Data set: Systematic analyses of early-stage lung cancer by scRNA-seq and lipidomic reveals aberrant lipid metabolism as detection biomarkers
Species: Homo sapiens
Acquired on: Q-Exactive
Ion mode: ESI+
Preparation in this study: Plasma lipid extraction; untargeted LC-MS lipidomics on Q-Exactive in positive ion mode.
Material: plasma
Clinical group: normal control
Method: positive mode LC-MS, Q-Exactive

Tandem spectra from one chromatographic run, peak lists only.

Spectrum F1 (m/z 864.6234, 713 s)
60.0817:33  86.0973:164  125.0004:94  184.0740:1000  185.0775:28  806.5713:131  807.5739:40

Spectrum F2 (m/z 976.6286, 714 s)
71.0737:23  86.0973:176  104.1075:21  125.0005:111  184.0741:1000  185.0773:34  918.5781:241  919.5830:98

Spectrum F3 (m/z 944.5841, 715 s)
71.0737:26  86.0973:214  91.9324:34  125.0004:125  146.9825:48  184.0741:1000  185.0777:45  685.5359:27
686.5408:45  908.6227:36  909.6101:21  944.5739:99

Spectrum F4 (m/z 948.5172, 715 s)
71.0736:23  86.0973:224  91.9328:29  104.1075:23  125.0005:118  184.0740:1000  185.0775:78  671.5376:27
890.5163:29  948.5259:46

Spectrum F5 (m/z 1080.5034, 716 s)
86.0973:271  125.0004:175  184.0740:1000  185.0774:45  1080.4996:220

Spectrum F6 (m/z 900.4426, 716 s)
71.0739:21  86.0973:200  125.0004:110  184.0740:1000  185.0776:45  900.4399:56

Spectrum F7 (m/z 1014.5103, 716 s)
86.0973:210  125.0003:117  184.0740:1000  185.0775:65  978.5349:34  1014.5159:135

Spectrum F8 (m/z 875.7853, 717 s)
71.0739:27  86.0973:288  95.0862:24  125.0004:99  146.9822:117  184.0740:1000  185.0774:25  655.5299:87
656.5341:65  779.5236:24  808.5856:37  838.5953:68  839.5991:53  840.6052:39

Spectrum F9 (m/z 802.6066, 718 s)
60.0818:31  86.0973:162  125.0005:78  184.0740:1000  185.0777:34  744.5563:126  745.5598:47

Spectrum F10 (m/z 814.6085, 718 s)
59.0614:33  60.0816:24  86.0973:150  91.9309:32  125.0003:77  184.0740:1000  185.0768:42  756.5561:156
757.5562:39

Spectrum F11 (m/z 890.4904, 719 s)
71.0740:20  84.9122:20  86.0973:220  91.9316:23  104.1075:22  125.0004:108  184.0740:1000  185.0782:55

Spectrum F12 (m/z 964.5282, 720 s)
71.0737:68  86.0973:440  91.9294:141  92.0624:28  95.0862:21  104.1078:20  125.0005:127  146.9823:241
184.0741:1000  185.0778:44  645.4888:235  646.4849:80  680.9932:22  769.4786:118  787.4988:21  828.5547:625
829.5576:253  964.5190:89
